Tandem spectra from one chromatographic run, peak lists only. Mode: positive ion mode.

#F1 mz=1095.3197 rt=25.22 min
181.1838 49
229.9485 52
430.0191 49
478.6657 66
490.2365 52
583.8477 48
686.9210 51
944.1095 68
1007.9893 73
1077.7086 100

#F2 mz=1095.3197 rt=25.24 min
760.7927 7
890.5578 7
907.8434 7
908.8071 10
923.8482 7
937.1429 7
947.8646 7
962.7540 11
965.8458 9
979.7267 8
981.8383 19
992.9904 7
993.9941 12
1006.8134 15
1008.1237 30
1009.5909 10
1010.4653 20
1017.6375 11
1021.8560 11
1032.9788 29
1034.7009 50
1035.9639 40
1037.0946 15
1037.9708 15
1048.0129 11
1049.0375 14
1050.1028 8
1051.1046 19
1052.1056 13
1053.2321 12
1058.8674 10
1059.6898 7
1067.3115 7
1074.7354 26
1077.0947 100
1077.9429 85

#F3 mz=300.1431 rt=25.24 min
84.0172 4
99.1080 4
111.0634 14
122.0784 5
133.1704 37
134.0728 5
138.0581 10
140.1145 13
154.1510 8
168.2027 15
170.2204 4
181.1225 5
188.1743 3
189.9496 8
199.7874 7
209.0421 16
210.0738 9
212.1078 15
214.2006 45
223.1687 60
224.2357 22
225.1528 12
226.0325 30
230.2905 36
237.9150 4
240.1988 19
245.1343 64
253.0475 14
255.3163 23
264.2527 29
265.2350 15
266.7016 16
281.9338 97
283.0785 100
283.8249 27
291.0897 11

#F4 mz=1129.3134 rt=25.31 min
147.0654 24
149.0447 76
207.0320 24
221.0841 100
222.0848 20
223.0797 10
225.0426 59
226.0431 12
239.0946 25
266.9989 26
281.0509 84
282.0512 21
283.0486 17
285.0092 40
286.0096 11
299.0613 54
300.0615 16
301.0585 11
326.9639 10
341.0172 71
342.0177 27
343.0153 23
344.9760 12
355.0694 77
356.0700 28
357.0675 25
359.0282 47
360.0288 20
361.0256 14
400.9837 20
401.9855 10
402.9815 9
415.0361 18
416.0371 10
417.0342 11
429.0871 13

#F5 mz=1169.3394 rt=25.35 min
337.1687 6
386.3549 10
399.1848 6
515.5231 10
657.5038 7
729.4335 8
837.8651 6
879.8673 14
885.0850 11
931.3018 6
939.8628 10
967.8617 7
972.1974 6
1012.1194 8
1023.9340 9
1034.8423 9
1039.6456 11
1042.0353 10
1052.8627 9
1056.0717 10
1081.9036 7
1085.5768 27
1088.4832 6
1089.1238 6
1095.5515 6
1096.1775 11
1102.7812 8
1109.8201 52
1110.7388 20
1123.8678 8
1125.9828 6
1134.6116 14
1148.2944 11
1151.8029 84
1152.8129 100
1153.6028 10

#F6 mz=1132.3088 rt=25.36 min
147.0655 23
149.0448 100
207.0316 25
221.0842 93
222.0843 36
223.0809 30
225.0426 71
226.0431 20
227.0392 23
239.0939 29
266.9986 20
268.0013 14
268.9953 14
281.0512 85
282.0507 36
283.0482 43
285.0091 39
286.0092 17
287.0068 14
299.0606 51
300.0613 24
301.0594 27
341.0175 56
342.0178 36
343.0154 61
355.0695 59
356.0694 37
357.0677 56
358.0675 16
359.0281 33
360.0283 32
361.0259 38
401.9873 15
402.9827 18
415.0356 16
417.0337 14

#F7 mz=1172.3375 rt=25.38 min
805.5165 52
841.7796 42
870.5896 17
895.8036 30
899.7932 100
919.5401 35
1013.6547 69
1111.9298 12
1117.8949 55
1122.0546 47
1124.5564 49
1153.7573 79
1155.1423 17

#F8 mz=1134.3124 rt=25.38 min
266.9458 14
268.9603 14
281.0080 31
282.0228 16
282.9919 29
284.0251 17
285.0545 12
326.9726 11
327.9662 8
340.9966 17
341.9376 22
343.0633 36
343.9973 22
344.9893 17
355.0673 60
356.0474 58
357.0430 100
358.0286 53
359.0226 33
360.0323 9
361.0833 11
417.1053 7
429.0507 46
430.0587 56
431.0547 92
432.0453 65
433.0392 60
434.0557 16
435.1440 7
502.9647 7
504.0595 13
505.0944 26
506.0512 22
507.1111 18
508.1924 9
1117.2831 10

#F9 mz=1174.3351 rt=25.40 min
429.7656 56
475.1879 44
543.4409 16
851.7952 54
892.5725 73
925.6331 40
941.8796 50
1027.0253 100
1056.8993 15
1063.0720 22
1086.1316 50
1087.0748 76
1101.7993 42
1114.8722 27
1142.8236 63
1155.8597 81

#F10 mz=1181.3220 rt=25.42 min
453.2658 15
601.5140 11
604.3476 17
798.7166 51
847.9623 19
871.8179 23
879.5168 11
892.6307 7
896.0436 16
940.6605 9
977.6373 28
990.4836 12
1011.4566 9
1026.9695 49
1050.9506 68
1060.6631 21
1065.6029 12
1067.9351 9
1080.1134 12
1081.2401 13
1082.2085 8
1094.0250 11
1096.6160 6
1119.1285 29
1120.8884 31
1122.6781 28
1129.1245 33
1131.6216 24
1135.1157 6
1137.2235 19
1137.9515 23
1147.9143 24
1149.8867 13
1162.7365 72
1163.6564 100
1173.3636 17

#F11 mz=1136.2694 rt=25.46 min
252.8961 17
268.9086 22
280.9860 14
282.0013 13
283.0016 45
284.0806 16
284.9558 33
328.9623 21
340.9833 13
341.9184 30
342.8806 48
343.8477 32
344.8997 27
355.0320 47
356.0363 66
357.0545 99
357.9401 53
359.0664 60
360.0160 31
361.0712 26
429.1580 22
430.0993 53
431.0180 100
432.0268 99
433.0108 83
434.0158 34
434.9385 40
503.2338 13
505.1537 21
506.0592 20
507.0709 28
508.0556 16
1047.8169 22
1077.8042 17
1118.0819 41
1118.9154 39

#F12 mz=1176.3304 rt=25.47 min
326.1763 8
447.3812 8
695.6111 8
709.9788 8
796.7980 15
804.2430 29
826.0580 22
841.8037 42
843.6580 30
863.4850 9
866.7045 12
867.6490 12
923.3813 27
932.9095 7
934.5352 13
952.8087 18
969.8754 22
978.8184 33
1028.1488 10
1040.3865 34
1046.0555 18
1059.7295 12
1074.9137 16
1087.1101 31
1096.0627 24
1102.1804 20
1114.2485 13
1116.1583 100
1117.1311 17
1118.3259 10
1132.3110 25
1134.3778 19
1140.7859 9
1146.4601 73
1158.1575 91
1158.9280 84

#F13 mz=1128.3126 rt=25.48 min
147.0654 24
149.0446 91
183.1070 6
207.0328 19
209.0128 8
221.0842 100
222.0836 22
225.0424 59
226.0425 14
239.0949 29
265.0153 7
266.9991 21
281.0508 89
282.0515 35
285.0095 39
286.0092 8
299.0613 56
300.0632 14
322.8625 6
324.9889 9
326.9656 17
341.0169 75
342.0184 33
344.9780 14
355.0693 96
356.0710 35
359.0280 47
360.0291 23
400.9835 19
401.9845 11
415.0355 24
416.0366 17
429.0857 18
430.0826 11
596.7083 6
1117.1633 6

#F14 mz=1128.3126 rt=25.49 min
147.0653 22
147.1580 3
149.0446 72
167.0549 6
207.0320 28
209.0112 5
221.0840 99
225.0424 66
226.0736 3
239.0949 30
242.7875 3
265.0181 4
266.9985 31
268.9748 4
281.0507 96
283.0279 3
285.0092 43
295.1024 5
299.0611 66
324.9861 8
326.9637 12
341.0172 100
344.9763 17
345.1222 3
347.8661 3
355.0693 96
359.0281 60
400.9838 29
415.0358 33
418.9914 6
429.0883 19
458.7788 3
460.9559 3
474.9994 6
605.2856 3
864.6594 3

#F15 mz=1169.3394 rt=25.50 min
307.1779 6
631.5204 18
841.6483 17
937.2766 26
1027.1240 18
1091.7450 45
1111.0952 100
1128.8926 8
1152.8656 20

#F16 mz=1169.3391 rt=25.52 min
473.6949 10
603.5638 14
809.7449 9
821.6431 11
912.0471 18
915.8384 22
922.0576 36
924.8958 35
949.8704 7
1010.6373 27
1024.2322 13
1032.0574 17
1037.0686 15
1038.9047 7
1060.9180 20
1080.6432 100
1082.0887 50
1095.8549 50
1099.2089 10
1107.9316 14
1112.3983 63
1117.9376 16
1128.4645 43
1132.2170 29
1134.7140 86
1151.6639 26
1152.7629 68

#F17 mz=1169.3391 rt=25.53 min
326.0869 48
461.4385 25
519.2512 16
665.1977 22
759.5431 17
797.9788 17
807.8558 12
858.0194 27
882.7593 23
897.8093 12
898.9851 40
910.8777 18
917.0632 16
941.6711 19
969.0137 17
982.6128 42
1021.8481 28
1051.8683 26
1066.5510 25
1067.5764 13
1080.6772 18
1093.7477 30
1097.0321 47
1107.6992 21
1109.3422 59
1110.9158 12
1111.6141 39
1120.8628 39
1125.6128 12
1132.7019 18
1134.0762 22
1134.9741 13
1150.8768 100
1151.7550 67
1153.6981 25
1154.6290 94

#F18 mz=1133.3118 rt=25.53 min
147.0653 31
149.0446 100
150.0428 20
151.0413 26
207.0311 28
221.0840 89
222.0848 50
223.0794 47
225.0422 70
226.0432 24
227.0397 27
239.0944 28
266.9987 25
267.9982 17
281.0508 68
282.0515 57
283.0476 66
285.0087 40
286.0085 16
287.0071 22
299.0618 49
300.0600 25
301.0584 43
341.0166 48
342.0166 36
343.0145 52
344.0162 19
355.0700 46
356.0695 56
357.0667 66
358.0652 23
359.0305 34
360.0294 22
361.0250 43
401.9781 19
417.0358 19

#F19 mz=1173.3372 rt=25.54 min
383.1840 38
443.2663 13
586.7578 21
699.4343 12
719.3141 17
742.6537 42
772.9003 23
818.0385 16
870.7020 10
890.5188 49
913.6648 22
920.6631 30
929.0180 23
961.6302 30
967.7842 33
980.9722 40
1028.1299 13
1034.9064 20
1037.8311 29
1082.8973 34
1085.9622 12
1087.8186 25
1095.7107 11
1111.8149 6
1113.0896 22
1117.7152 8
1129.9222 68
1131.0436 12
1135.4990 12
1143.2867 33
1154.5918 100
1155.6827 37
1156.3380 28

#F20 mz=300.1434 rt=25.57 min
107.0837 6
112.1072 5
151.9985 22
167.1275 6
167.8884 6
186.1311 13
200.2273 17
210.1610 5
218.1809 10
225.0953 4
239.1654 8
242.2674 19
254.1163 17
255.2390 6
257.1433 8
271.2259 4
272.2162 5
282.1570 27
283.2205 100
283.9048 17
284.9075 4

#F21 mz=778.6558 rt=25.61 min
124.9063 11
171.1189 12
209.0108 24
221.0475 86
225.0058 14
227.0220 20
237.0424 100
239.0581 73
253.0373 68
255.0520 14
271.0464 22
300.8936 10
349.9903 10
611.6646 9

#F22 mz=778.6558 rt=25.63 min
646.6384 1
731.5325 5
742.1222 2
743.5526 100
760.7469 11
761.6193 21
762.7792 2
763.8092 1

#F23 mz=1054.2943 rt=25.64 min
92.8688 5
147.0651 19
149.0445 58
154.8724 5
167.0558 8
207.0314 15
221.0840 87
225.0424 51
239.0948 26
266.9980 24
277.1632 5
281.0507 100
283.7852 4
285.0092 42
299.0609 67
299.6969 5
326.9653 15
341.0172 69
344.9753 18
355.0688 94
359.0267 31
374.4104 5
400.9831 25
415.0342 33
418.9924 6
429.0879 11
498.3202 5
500.8422 5
531.1734 5
600.4172 5
705.3485 5
771.8286 5
894.9963 5
979.9180 6
993.9071 11
1035.9650 10

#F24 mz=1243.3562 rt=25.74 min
606.4167 8
939.8231 11
966.8413 3
1041.1780 4
1110.8019 13
1153.6569 10
1171.0988 3
1182.8752 13
1212.5602 4
1225.2307 100
1226.1549 14

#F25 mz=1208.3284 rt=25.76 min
267.1611 11
268.0603 8
280.9893 39
282.0755 25
283.0547 36
284.0861 15
285.1192 14
326.9550 13
328.0490 8
329.0190 10
340.9749 26
341.9935 16
343.0297 26
344.0393 21
345.0825 11
355.1022 46
356.0634 28
357.0803 71
358.0900 42
359.1014 19
360.2055 8
417.0108 9
429.0943 44
430.0737 55
431.0632 100
432.1146 42
433.0625 48
434.0600 11
503.0298 9
504.1447 18
505.0751 46
506.1183 23
507.1246 25
508.0738 8
1190.5646 12
1191.2250 19

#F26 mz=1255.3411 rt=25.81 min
806.6695 11
817.6151 7
818.4629 8
864.8973 8
919.8055 8
920.7155 7
921.8735 7
934.7081 8
953.0611 9
953.9391 8
980.8011 8
992.1288 8
995.0632 7
1026.0089 8
1053.2080 8
1066.1289 10
1081.0930 10
1097.9805 8
1123.0278 20
1166.0092 20
1167.0265 22
1170.2993 15
1172.8083 10
1193.1389 13
1194.0753 10
1194.9667 77
1196.0157 8
1197.3754 13
1209.4001 19
1212.3353 12
1213.7694 18
1219.0812 10
1220.7919 9
1224.8914 10
1236.9730 100
1238.0204 33

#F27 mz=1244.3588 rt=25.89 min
378.3226 5
717.6215 8
907.4796 2
909.5940 3
911.8795 2
940.7498 2
989.8864 2
1002.0587 3
1024.0334 6
1058.7072 3
1068.1610 7
1096.3165 3
1148.8978 9
1167.6190 10
1175.2268 4
1183.9373 10
1198.5164 5
1206.9502 13
1208.0636 4
1226.0765 100
1227.0100 71
1228.4537 1

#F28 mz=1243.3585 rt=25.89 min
503.2437 6
674.1324 4
758.3014 4
787.5438 4
894.5956 8
911.5168 8
922.8037 6
934.8300 4
962.5529 4
978.8028 6
991.7067 10
1052.9901 5
1081.4293 5
1083.7839 4
1098.9731 14
1111.0739 7
1112.0544 13
1114.8416 6
1136.8701 4
1137.9252 5
1155.0651 13
1155.7144 4
1168.9683 5
1181.6692 6
1183.0977 15
1184.8322 7
1193.8585 4
1195.7130 4
1206.9839 7
1208.6832 5
1209.9039 4
1216.3782 5
1224.9341 94
1225.8440 100
1226.6019 10
1228.1318 6

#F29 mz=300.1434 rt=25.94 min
98.9460 4
106.1410 6
125.1195 6
136.1133 4
138.0959 12
146.9409 5
156.9131 3
181.0426 3
193.9816 5
198.0632 35
203.1637 8
208.0880 6
211.2487 13
214.2694 10
219.0964 4
221.1816 10
226.2474 2
228.2310 6
240.0557 24
241.0434 9
245.2330 4
247.3018 7
254.1920 2
266.3319 1
268.1400 3
282.2150 85
283.2311 100

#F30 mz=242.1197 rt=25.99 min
83.1199 4
95.1043 3
106.0335 4
112.1355 8
118.0087 3
121.0285 4
124.1349 7
128.0357 4
130.1740 4
133.1210 3
134.0166 3
138.1202 8
140.0558 3
142.0285 7
158.1201 5
161.1334 3
166.1824 4
168.0272 10
169.1190 20
172.1958 5
182.1294 86
183.0862 27
184.1395 18
196.1542 20
197.0567 9
198.0663 4
198.9085 4
200.0715 22
205.2373 3
206.1720 13
207.0642 19
214.1814 9
223.1658 6
224.1744 100
225.1924 34
228.0854 5

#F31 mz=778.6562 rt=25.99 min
109.1017 10
171.1194 9
209.0110 22
221.0476 85
227.0222 16
237.0425 100
239.0587 62
243.0159 9
253.0378 47
255.0555 12
262.1845 7
271.0479 13
388.4088 7
413.9829 8
469.7236 8
630.0428 7
630.0825 7
760.6164 9

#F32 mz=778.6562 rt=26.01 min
731.4693 7
742.0112 1
743.4728 100
760.6447 12
761.5358 20
762.5724 2
763.4097 1

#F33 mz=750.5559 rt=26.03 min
331.3024 4
429.2177 5
448.3906 3
453.1331 3
493.4524 3
504.2052 4
506.2678 3
507.4714 7
549.3099 4
561.2264 5
616.3795 4
629.2491 3
630.8998 6
652.3181 5
662.2747 6
663.4088 17
664.6592 7
665.3801 10
686.8984 4
687.6782 8
690.3253 14
691.3890 7
692.4375 12
697.1940 3
704.5244 3
705.3685 5
706.3194 5
711.7220 4
714.9630 13
715.6846 27
716.7147 3
719.7040 3
723.6722 4
732.4794 53
733.5760 33
750.5626 100

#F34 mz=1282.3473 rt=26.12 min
267.0249 12
268.0434 13
281.0089 66
282.0339 28
282.9601 11
283.9785 30
314.8752 11
324.8949 17
327.9044 19
328.9495 26
340.9668 26
342.9323 13
344.0857 18
345.2481 14
346.9343 24
354.9769 60
356.0261 100
356.9937 99
358.0708 59
359.0330 50
360.0369 23
416.9836 12
429.0951 56
429.9987 70
431.0904 90
431.9954 61
433.0175 29
503.1038 21
504.0468 28
505.0977 70
505.9695 42
507.0515 50
579.2006 20
1249.0941 25
1264.0989 11
1265.1508 11

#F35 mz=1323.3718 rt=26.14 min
800.0936 17
879.9027 33
883.3687 25
896.9940 9
899.9126 30
942.0002 17
964.3677 17
966.6299 7
1034.8763 10
1051.0000 13
1085.1838 27
1092.7670 19
1102.0200 26
1192.9025 38
1218.5336 7
1233.7679 6
1236.1794 7
1242.2679 28
1245.1051 29
1261.0469 15
1262.0090 17
1263.8108 14
1267.0143 6
1294.0901 22
1304.9434 96
1306.1915 100
1315.5934 15

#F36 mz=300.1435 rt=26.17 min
98.0801 21
114.0785 14
139.0304 22
140.0013 40
154.0497 11
177.0803 8
180.9711 5
185.1466 5
195.1873 27
223.1834 20
238.1641 12
242.0768 37
245.1645 8
256.2675 8
258.1672 49
264.2423 15
266.1772 19
282.2393 43
283.0941 100

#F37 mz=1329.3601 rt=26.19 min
385.1627 17
529.3565 11
557.5367 12
564.3575 14
912.8989 16
952.7195 13
976.8650 13
994.9597 12
1042.1600 16
1042.8579 18
1044.8906 19
1100.0345 11
1115.0704 17
1116.9783 12
1126.4817 12
1139.8612 14
1147.9503 17
1163.7972 13
1175.0403 13
1178.5012 17
1180.8129 19
1184.7173 14
1213.9213 15
1225.3666 11
1241.9731 14
1254.0913 15
1255.0496 13
1265.0033 12
1266.0773 12
1267.9105 13
1268.9622 45
1269.8926 15
1271.5349 28
1302.7904 14
1311.1399 100
1311.9884 48

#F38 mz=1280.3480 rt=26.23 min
281.1288 21
281.9456 6
283.1358 19
295.1266 8
325.0517 8
326.0466 15
327.0780 14
330.2265 7
340.9906 30
342.0938 13
343.0969 11
344.9608 6
355.0920 100
356.0331 41
357.0100 39
358.1780 15
371.2710 11
429.1063 54
430.0889 48
431.1501 36
432.1348 33
433.0984 9
502.3196 12
503.2179 25
504.2028 15
505.1584 45
506.0549 8
507.0081 7
1093.0583 7
1106.2958 7
1122.0358 7
1223.8925 9
1225.1523 7
1246.8247 12
1262.1990 23
1263.0237 21

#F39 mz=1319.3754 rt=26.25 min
404.4027 11
740.5938 8
768.7672 8
868.9722 10
893.8495 12
895.6953 11
943.3874 11
965.7097 15
1107.7941 14
1127.0127 7
1132.1029 8
1159.9451 16
1164.2332 8
1176.2919 15
1185.0930 14
1189.0771 10
1215.6763 13
1216.9849 13
1219.4661 13
1229.6403 11
1231.0929 24
1232.0067 20
1232.7623 7
1236.7935 19
1245.1622 22
1255.0642 8
1258.1720 26
1258.9824 20
1260.3176 19
1267.3600 27
1272.2823 13
1274.5017 14
1285.9989 12
1301.0461 100
1301.9598 67
1302.6542 14

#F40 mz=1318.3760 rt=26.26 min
534.3849 22
769.8353 9
784.7507 11
795.6409 15
880.7604 10
983.8699 27
1005.7614 10
1022.7558 13
1039.7965 10
1049.3438 16
1079.6377 12
1092.1150 10
1107.9613 10
1148.1593 12
1149.7078 14
1157.2695 13
1169.8229 11
1185.9332 11
1205.2859 9
1216.5824 16
1225.9824 16
1228.9623 13
1233.5734 16
1247.0106 8
1255.3788 10
1256.0117 10
1257.9994 67
1259.1890 11
1260.3047 41
1267.9666 13
1272.6434 16
1275.4302 15
1282.7300 15
1284.4406 11
1299.9426 100
1300.9652 68

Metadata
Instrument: LTQ Velos ETD
Method: LC-MS/MS lipidomics positive mode
Run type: blank
Title: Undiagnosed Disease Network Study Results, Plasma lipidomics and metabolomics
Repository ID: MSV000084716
